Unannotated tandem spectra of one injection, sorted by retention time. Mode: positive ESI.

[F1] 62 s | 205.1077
# mz  RelativeIntensity
115.0551  11
117.0577  12
142.0622  8
143.0711  8
144.0796  14
146.0602  45
159.0909  11
188.0698  100
188.1275  16
189.0726  18

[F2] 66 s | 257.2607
# mz  RelativeIntensity
97.1033  65
101.0591  60
103.0777  100
117.0876  55
187.1696  55
191.1700  58
198.0229  60
202.1880  60
231.9335  60
239.1502  55

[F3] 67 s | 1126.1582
# mz  RelativeIntensity
146.0592  15
159.0895  9
188.0705  100
205.0981  92
206.0986  17
227.0793  7
593.1790  7
808.0038  8
922.0063  40
923.0098  9

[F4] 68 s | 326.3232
# mz  RelativeIntensity
117.0904  13
123.1211  10
125.0967  7
210.8906  7
267.2682  16
268.2834  8
282.9150  8
285.2784  100
286.2821  9
303.2896  27

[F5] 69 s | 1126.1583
# mz  RelativeIntensity
118.0662  12
132.0837  8
146.0593  19
160.0938  8
188.0705  100
189.0738  16
205.0977  81
227.0776  11
922.0121  37
923.0204  14

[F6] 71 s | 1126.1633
# mz  RelativeIntensity
146.0593  12
188.0708  60
205.0978  100
206.1029  12
677.9834  5
856.7023  5
912.0599  4
922.0135  48
923.0167  14

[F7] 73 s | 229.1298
# mz  RelativeIntensity
109.1058  7
115.0845  9
118.0852  25
155.1154  8
163.9439  15
181.9471  10
183.1130  100
184.1169  13
211.1070  13
227.0795  11

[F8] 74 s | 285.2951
# mz  RelativeIntensity
97.1021  44
103.0773  64
121.1007  58
135.1172  65
139.1114  86
149.1332  86
159.1362  74
177.1661  100
183.1117  61
228.1850  47

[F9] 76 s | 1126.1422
# mz  RelativeIntensity
146.0614  12
188.0705  100
189.0733  12
205.0982  97
206.1006  27
227.0782  10
249.0660  16
789.9897  12
922.0086  67
923.0154  24

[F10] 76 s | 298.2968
# mz  RelativeIntensity
103.0777  8
109.1017  7
111.1149  9
149.1340  10
239.2374  14
240.2377  7
257.2476  100
258.2518  14
275.2585  17
276.2615  8

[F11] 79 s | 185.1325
# mz  RelativeIntensity
115.0543  19
117.0566  15
118.0651  18
141.0923  6
142.0670  10
143.0723  20
144.0800  17
146.0600  100
146.9904  7
170.0591  10

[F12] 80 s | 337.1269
# mz  RelativeIntensity
130.0685  42
158.8961  39
188.0692  98
195.0711  35
205.0981  100
219.1083  35
232.9034  35
267.0652  39
291.0724  35
335.2211  37

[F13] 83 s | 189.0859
# mz  RelativeIntensity
91.0547  7
115.0537  24
116.0600  10
117.0574  13
118.0640  25
142.0647  15
143.0714  20
144.0806  21
146.0604  100
170.0603  23

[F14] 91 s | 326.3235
# mz  RelativeIntensity
103.0768  7
123.1202  8
137.1318  16
249.2618  8
267.2654  24
268.2660  9
285.2792  100
286.2831  19
286.9858  7
303.2854  19

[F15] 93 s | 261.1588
# mz  RelativeIntensity
117.0560  11
130.0551  15
131.0475  7
132.1010  100
143.1058  9
170.1163  10
198.1126  24
244.1167  28
245.0923  8
246.1273  8

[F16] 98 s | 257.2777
# mz  RelativeIntensity
103.0753  73
117.0913  100
145.1211  73
201.0500  81
201.1882  73
219.2117  85
225.0453  92
237.0967  92
239.1307  88
255.2643  81

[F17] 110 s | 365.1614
# mz  RelativeIntensity
107.0493  47
156.0743  40
220.0451  45
231.8335  47
277.2057  43
285.2809  60
320.1802  43
345.2714  42
363.1180  40
363.1606  100

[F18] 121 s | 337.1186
# mz  RelativeIntensity
114.0979  67
160.1139  67
227.0482  77
231.1226  77
247.1163  70
248.1425  63
277.1659  63
322.1576  63
335.1690  100
335.2123  67

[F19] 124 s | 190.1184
# mz  RelativeIntensity
118.0851  9
139.9852  7
140.9860  6
144.1019  100
145.1056  13
146.0605  6
151.0263  6
172.0948  6
172.1330  6
188.0978  6

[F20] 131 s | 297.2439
# mz  RelativeIntensity
103.0743  10
117.0916  19
131.1066  24
133.0861  68
149.1175  95
177.1124  38
195.1219  16
257.2462  31
275.2560  21
283.1761  100

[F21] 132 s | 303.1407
# mz  RelativeIntensity
94.0446  9
113.0554  9
122.0365  22
123.0372  9
137.0599  100
138.0625  19
153.0714  8
180.0601  8
241.0871  8
285.2730  10

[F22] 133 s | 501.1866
# mz  RelativeIntensity
133.0579  82
181.0967  100
187.0862  86
221.1375  89
251.0730  82
299.1494  79
313.2030  82
359.1167  89
364.1546  100
499.5763  89

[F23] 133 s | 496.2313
# mz  RelativeIntensity
102.0286  9
139.0382  15
153.0543  35
154.0611  25
185.0804  100
186.0854  23
281.1075  12
347.1330  15
389.1837  9
473.7757  9

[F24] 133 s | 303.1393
# mz  RelativeIntensity
115.0619  10
122.0349  24
132.0836  14
137.0591  100
138.0634  11
149.0578  10
159.0922  14
284.1375  11
285.1161  15
301.1711  14

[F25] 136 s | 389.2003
# mz  RelativeIntensity
93.0441  43
105.0347  46
127.0388  41
149.0258  52
191.1039  46
207.1311  41
213.1133  100
249.0704  43
254.1509  55
333.1407  41

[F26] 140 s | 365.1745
# mz  RelativeIntensity
106.0519  14
152.1010  8
167.0666  8
215.0834  9
243.1021  11
259.0619  10
356.2444  14
362.2319  8
363.1620  100
363.2052  16

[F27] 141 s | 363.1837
# mz  RelativeIntensity
106.0355  56
121.0824  51
163.0741  100
201.1178  51
207.1081  62
214.0443  51
262.9869  64
292.0975  67
343.0674  59
344.1860  56

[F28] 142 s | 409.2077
# mz  RelativeIntensity
126.0234  59
159.9729  65
173.0780  100
213.1398  65
233.1610  95
241.1302  62
278.1165  62
314.6683  62
342.1123  70
354.2017  62

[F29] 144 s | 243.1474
# mz  RelativeIntensity
118.0820  7
129.0649  6
132.1015  100
141.0674  12
197.1284  75
198.1297  16
211.1321  10
225.1260  6
230.0747  6
241.1469  25

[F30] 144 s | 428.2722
# mz  RelativeIntensity
129.0567  7
133.0847  10
155.0710  7
173.0797  7
177.1127  8
261.1329  14
349.1864  9
411.2212  100
412.2248  17
413.2215  9

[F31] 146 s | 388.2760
# mz  RelativeIntensity
123.0806  5
133.0862  35
177.1125  24
189.1288  5
207.1378  20
221.1384  7
283.1754  6
327.1992  7
371.2274  100
372.2303  18

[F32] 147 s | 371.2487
# mz  RelativeIntensity
133.0856  100
175.0925  8
177.1119  38
178.1158  8
188.0680  5
200.0647  5
221.1395  9
283.1718  15
327.1979  17
334.2155  5

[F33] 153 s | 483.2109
# mz  RelativeIntensity
120.0564  75
159.0766  79
209.0728  82
254.1065  86
268.1546  100
283.1465  86
375.0806  79
414.7231  89
427.1762  82
444.9193  79

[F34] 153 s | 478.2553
# mz  RelativeIntensity
99.0465  42
107.0485  56
131.0521  40
133.0475  100
135.9633  40
169.0968  39
199.0901  42
209.1197  39
295.1067  63
399.1147  40

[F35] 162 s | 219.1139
# mz  RelativeIntensity
115.0537  51
128.0617  28
145.0634  27
155.0681  32
157.0629  45
170.0757  28
174.0656  26
189.0916  100
201.0922  32
217.1063  54

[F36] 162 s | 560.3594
# mz  RelativeIntensity
99.0442  10
125.0567  8
133.0849  8
182.0494  8
217.1050  10
261.1330  9
305.1591  14
543.3006  100
544.3055  27
545.3069  16

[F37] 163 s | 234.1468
# mz  RelativeIntensity
111.0439  6
113.0612  7
125.0945  4
155.0689  11
173.0807  38
174.0825  5
199.0944  6
217.1066  100
218.1127  17
219.1065  6

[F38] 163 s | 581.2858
# mz  RelativeIntensity
159.0765  21
167.0733  27
250.1142  19
337.1467  20
365.1384  100
401.1547  23
417.1615  34
469.1653  21
571.2800  20
579.2090  25

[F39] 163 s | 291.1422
# mz  RelativeIntensity
122.0732  63
145.0110  56
174.0681  53
189.0436  74
202.0917  58
203.0849  56
207.0526  56
225.0842  65
251.0761  100
283.1423  58

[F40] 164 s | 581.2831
# mz  RelativeIntensity
159.1015  12
168.0770  11
193.0932  11
272.1443  10
307.0409  11
365.1342  100
366.1392  31
367.0188  9
367.1391  11
574.6061  12

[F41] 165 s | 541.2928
# mz  RelativeIntensity
111.0456  39
120.0802  43
177.1145  41
181.0473  100
219.1005  79
263.1416  69
277.1459  41
293.0190  41
316.1478  41
391.2338  48

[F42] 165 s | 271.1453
# mz  RelativeIntensity
109.0995  36
120.0279  40
183.0857  39
189.0434  100
229.0639  54
233.0692  72
249.1267  46
250.1602  40
251.0754  70
263.1382  37

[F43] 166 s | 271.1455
# mz  RelativeIntensity
145.0188  100
183.0792  63
188.0979  78
195.1320  56
199.0591  61
233.0724  73
250.1633  59
256.1545  59
263.1415  68
269.1435  61

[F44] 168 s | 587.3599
# mz  RelativeIntensity
131.0702  43
133.0858  100
137.0573  50
155.0694  43
177.1124  57
261.1326  85
287.1504  46
305.1602  77
349.1859  35
543.2990  55

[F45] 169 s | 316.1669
# mz  RelativeIntensity
105.0319  16
149.0598  100
150.0639  16
208.1005  30
252.1307  22
261.1326  15
274.1393  29
305.1558  26
306.1545  19
314.1395  29

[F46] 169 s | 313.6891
# mz  RelativeIntensity
105.0318  15
137.0606  14
149.0600  47
208.1002  13
230.1135  16
233.0693  13
294.1700  18
296.1509  22
305.1582  100
306.1603  15

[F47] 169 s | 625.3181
# mz  RelativeIntensity
98.0951  64
183.1871  64
248.1144  64
275.1276  64
456.1996  67
510.1460  78
592.0418  69
611.3320  100
623.2368  83
623.2877  78

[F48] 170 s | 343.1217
# mz  RelativeIntensity
105.0332  8
108.0201  5
125.0601  6
140.0467  6
163.0757  13
181.0502  100
182.0524  7
199.0606  11
325.0933  20
326.0952  5

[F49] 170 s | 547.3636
# mz  RelativeIntensity
133.0860  100
177.1122  66
178.1138  9
221.1378  27
265.1652  25
309.1892  15
327.1993  10
353.2166  16
459.2825  9
503.3102  11

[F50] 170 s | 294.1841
# mz  RelativeIntensity
144.0762  31
151.0423  26
166.0870  31
188.1041  32
197.1069  31
233.0706  71
251.0816  32
259.0867  31
277.0917  40
285.1616  100

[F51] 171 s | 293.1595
# mz  RelativeIntensity
133.0853  41
166.0903  50
188.1034  25
205.0940  24
207.0532  29
210.1157  32
233.0721  44
274.1703  30
277.0970  24
285.1610  100

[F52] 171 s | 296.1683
# mz  RelativeIntensity
111.0415  31
188.1065  91
191.1013  30
204.0865  30
239.2364  74
257.2475  100
275.2578  48
277.1429  33
285.1618  66
293.1465  35

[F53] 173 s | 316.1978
# mz  RelativeIntensity
133.0849  63
137.0573  24
149.0597  100
175.0968  35
197.1097  35
219.1232  68
263.1481  26
279.1389  31
285.1613  30
305.1617  29

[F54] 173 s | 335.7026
# mz  RelativeIntensity
99.0448  13
133.0861  14
208.1013  16
252.1266  15
274.1432  14
316.1818  30
316.6821  21
327.1706  100
327.6733  39
328.1768  14

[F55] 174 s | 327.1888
# mz  RelativeIntensity
133.0864  39
177.1104  15
186.0875  18
208.1011  33
230.1133  20
252.1263  19
263.1492  15
267.2681  20
316.1808  100
316.6835  20

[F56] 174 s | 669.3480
# mz  RelativeIntensity
129.1042  93
155.0699  83
173.0780  76
264.1035  83
271.0992  72
276.1572  69
442.9083  76
478.2435  93
621.9874  100
633.5840  86

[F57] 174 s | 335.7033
# mz  RelativeIntensity
133.0867  15
230.1157  14
252.1301  24
274.1365  8
316.1798  32
316.6829  16
325.1969  12
327.1706  100
327.6738  44
328.1780  14

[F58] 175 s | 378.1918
# mz  RelativeIntensity
147.0100  18
215.0505  17
216.0435  32
217.0531  52
218.0584  17
235.0624  100
248.0685  20
305.1390  19
334.1451  27
335.1483  46

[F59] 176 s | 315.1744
# mz  RelativeIntensity
111.0477  24
122.0600  22
139.0490  22
149.0608  100
161.0636  24
197.1172  23
233.0718  54
240.1249  27
277.0917  29
299.1528  26

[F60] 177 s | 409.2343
# mz  RelativeIntensity
113.0272  10
129.0209  9
131.0349  18
149.0475  8
201.0830  12
247.0850  100
248.0924  16
265.0946  19
363.2023  11
364.1995  10

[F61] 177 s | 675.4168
# mz  RelativeIntensity
133.0860  100
155.0682  38
177.1119  38
239.1509  25
243.1242  26
287.1518  28
305.1597  46
309.1915  40
393.2119  19
631.3572  24

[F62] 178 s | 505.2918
# mz  RelativeIntensity
109.0975  12
135.1162  24
137.0969  14
193.1578  18
211.1678  100
212.1735  16
219.1033  10
346.1172  10
373.2256  12
463.0232  11

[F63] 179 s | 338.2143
# mz  RelativeIntensity
133.0857  17
144.0772  10
166.0904  12
188.1029  14
197.1077  8
210.1156  15
219.1234  11
241.1326  10
329.1867  100
329.6888  36

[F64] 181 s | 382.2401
# mz  RelativeIntensity
133.0849  13
253.1289  6
263.1476  8
274.1398  6
371.1964  100
371.6981  58
372.2001  17
379.6893  9
380.1885  6
380.2104  7

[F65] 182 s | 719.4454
# mz  RelativeIntensity
99.0442  56
133.0869  58
155.0686  77
177.1117  100
221.1383  74
261.1289  51
305.1611  73
349.1824  75
481.2633  54
631.3521  53

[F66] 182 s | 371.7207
# mz  RelativeIntensity
133.0859  52
177.1138  22
208.1012  30
230.1135  43
274.1408  37
318.1629  25
349.1817  26
360.2043  34
360.7100  100
361.2097  29

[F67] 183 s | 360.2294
# mz  RelativeIntensity
133.0851  16
177.1120  6
188.1039  9
210.1155  7
219.1234  8
232.1290  8
340.7086  9
351.2002  100
351.7021  25
352.2030  9

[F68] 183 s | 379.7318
# mz  RelativeIntensity
189.1094  12
241.1363  11
248.1383  78
252.1281  16
360.2046  36
368.7178  33
369.2221  14
371.1989  100
371.6998  22
372.2013  18

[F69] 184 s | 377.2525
# mz  RelativeIntensity
125.0951  22
133.0845  24
171.1021  71
189.1109  100
248.1388  37
360.2062  47
368.7200  38
369.2206  23
369.7183  19
371.1961  78

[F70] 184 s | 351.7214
# mz  RelativeIntensity
133.0851  81
144.0768  38
166.0909  72
177.1124  64
188.1023  88
210.1161  50
232.1302  71
254.1438  22
340.7110  100
341.2122  78

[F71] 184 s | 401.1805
# mz  RelativeIntensity
133.0878  6
167.0656  8
171.1141  6
195.0571  8
207.0645  8
211.0940  100
212.0936  20
252.1294  7
307.0967  7
383.1606  11

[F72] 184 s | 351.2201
# mz  RelativeIntensity
133.0857  37
144.0765  28
166.0885  22
177.1121  36
188.1035  27
199.1246  18
210.1151  23
221.1365  29
340.2089  100
340.7090  42

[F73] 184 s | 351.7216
# mz  RelativeIntensity
133.0866  90
144.0757  58
166.0903  63
177.1129  58
188.1043  76
210.1157  62
232.1304  61
265.1653  34
340.2091  51
340.7113  100

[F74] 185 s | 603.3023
# mz  RelativeIntensity
209.0506  24
227.0579  26
228.0564  18
245.0688  23
246.0684  19
263.0821  20
415.1630  100
416.1648  38
433.1879  13
434.1778  13

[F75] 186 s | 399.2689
# mz  RelativeIntensity
133.0857  9
274.1405  7
382.2202  43
382.7207  17
383.2236  6
390.7328  52
391.2344  28
391.7328  8
393.2118  100
393.7127  28

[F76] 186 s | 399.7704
# mz  RelativeIntensity
133.0866  11
274.1384  7
296.1517  6
382.2204  48
382.7226  27
390.7338  57
391.2348  17
393.2117  100
393.7134  35
394.2148  9

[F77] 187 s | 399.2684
# mz  RelativeIntensity
133.0867  8
177.1093  6
296.1515  5
382.2201  41
382.7201  22
383.2221  5
390.7334  56
391.2351  19
393.2108  100
393.7111  48

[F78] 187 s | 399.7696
# mz  RelativeIntensity
133.0862  12
331.1701  11
382.2188  57
382.7214  13
390.7319  60
391.2341  15
391.7348  9
393.2106  100
393.7128  32
394.2136  13

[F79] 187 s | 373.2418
# mz  RelativeIntensity
102.0671  14
133.0866  100
144.0782  39
155.1006  27
166.0896  19
175.0961  23
177.1122  83
199.1233  28
211.1685  37
221.1378  24

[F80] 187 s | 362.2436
# mz  RelativeIntensity
102.0677  10
124.0800  15
133.0857  100
155.0989  36
177.1123  95
199.1250  61
221.1373  63
243.1512  29
265.1641  21
318.1951  9

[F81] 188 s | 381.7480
# mz  RelativeIntensity
133.0860  13
177.1124  8
221.1376  7
362.2227  32
362.7249  13
370.7350  37
371.2374  18
373.2137  100
373.7150  33
374.2150  9

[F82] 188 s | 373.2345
# mz  RelativeIntensity
133.0859  52
177.1107  22
188.1049  29
221.1387  24
232.1279  20
243.1514  19
362.2228  100
362.7239  57
370.7369  21
371.2341  23

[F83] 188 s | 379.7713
# mz  RelativeIntensity
133.0851  15
177.1119  11
210.1158  12
232.1298  15
362.2230  65
362.7233  26
370.7350  84
371.2368  19
373.2133  100
373.7139  47

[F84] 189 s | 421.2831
# mz  RelativeIntensity
133.0860  9
404.2329  51
404.7338  16
405.2359  9
412.7461  93
413.2461  30
413.7466  15
415.2236  100
415.7249  41
416.2252  12

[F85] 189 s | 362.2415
# mz  RelativeIntensity
133.0864  100
155.0984  35
163.0757  39
164.0760  14
177.1121  55
199.1275  43
221.1397  64
243.1487  16
265.1621  18
340.2079  16

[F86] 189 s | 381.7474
# mz  RelativeIntensity
133.0853  17
221.1384  10
362.2220  44
362.7237  16
370.7354  34
371.1940  21
371.2336  14
373.2127  100
373.7154  29
374.2155  11

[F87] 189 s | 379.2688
# mz  RelativeIntensity
133.0844  23
219.1210  17
221.1419  16
285.1686  17
362.2213  81
362.7222  36
370.7345  100
373.2121  68
373.7185  33
374.2187  24

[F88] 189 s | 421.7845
# mz  RelativeIntensity
133.0857  12
349.1806  6
404.2323  33
404.7332  16
412.7463  61
413.2471  28
413.7496  10
415.2240  100
415.7271  31
416.2265  8

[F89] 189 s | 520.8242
# mz  RelativeIntensity
133.0863  20
501.2876  45
501.7953  30
509.8034  56
510.3087  18
510.7974  15
512.2823  100
512.7836  48
518.3198  25
518.8215  24

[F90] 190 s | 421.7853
# mz  RelativeIntensity
133.0858  13
252.1278  6
404.2341  32
404.7334  17
412.7466  58
413.2465  22
413.7486  10
415.2234  100
415.7262  39
416.2259  11

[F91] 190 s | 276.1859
# mz  RelativeIntensity
95.0618  9
150.1263  9
185.1350  9
219.0612  9
229.0448  9
230.1655  11
232.1811  100
233.1813  30
234.1764  9
258.1060  11

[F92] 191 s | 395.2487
# mz  RelativeIntensity
133.0856  81
177.1119  46
188.1035  25
199.1253  23
221.1385  37
232.1290  28
384.2349  100
384.7374  78
392.7488  43
393.2505  31

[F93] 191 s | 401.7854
# mz  RelativeIntensity
133.0852  15
221.1385  11
384.2353  65
384.7393  12
392.7494  80
393.2503  36
393.7522  10
395.2277  100
395.7288  41
396.2281  13

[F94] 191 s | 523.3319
# mz  RelativeIntensity
133.0841  44
338.1951  36
360.2059  39
393.2125  49
512.2828  100
512.7804  76
513.2809  37
520.2594  47
520.7950  62
521.2896  35

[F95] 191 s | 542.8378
# mz  RelativeIntensity
523.3049  45
523.8160  19
531.8193  44
532.3195  35
532.8137  23
534.2935  100
534.7965  75
535.2980  37
540.3257  48
540.8388  21

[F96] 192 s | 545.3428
# mz  RelativeIntensity
393.2111  21
477.2230  12
520.2719  18
534.2946  99
534.7969  100
535.2948  46
542.2797  28
542.8088  77
543.3087  73
543.8087  16

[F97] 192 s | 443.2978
# mz  RelativeIntensity
133.0860  16
177.1121  6
426.2451  28
426.7456  11
434.7596  85
435.2609  40
435.7633  15
437.2375  100
437.7393  29
438.2404  6

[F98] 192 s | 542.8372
# mz  RelativeIntensity
133.0866  19
393.2136  19
437.2379  14
523.3060  23
531.8171  57
532.3220  29
534.2952  100
534.7962  34
540.3300  32
540.8319  19

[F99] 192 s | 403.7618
# mz  RelativeIntensity
133.0863  21
254.1415  11
384.2390  12
384.7379  10
392.7484  22
393.2061  15
393.2481  26
395.2268  100
395.7281  21
401.7625  11

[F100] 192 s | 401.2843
# mz  RelativeIntensity
133.0864  18
199.1259  17
210.1206  16
384.2365  47
384.7384  22
385.2386  14
392.7496  55
393.2506  36
395.2256  100
395.7288  46

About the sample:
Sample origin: Homo sapiens
Acquired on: maXis
Preparation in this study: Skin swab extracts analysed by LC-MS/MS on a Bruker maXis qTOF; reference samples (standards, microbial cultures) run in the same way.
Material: skin swab
Data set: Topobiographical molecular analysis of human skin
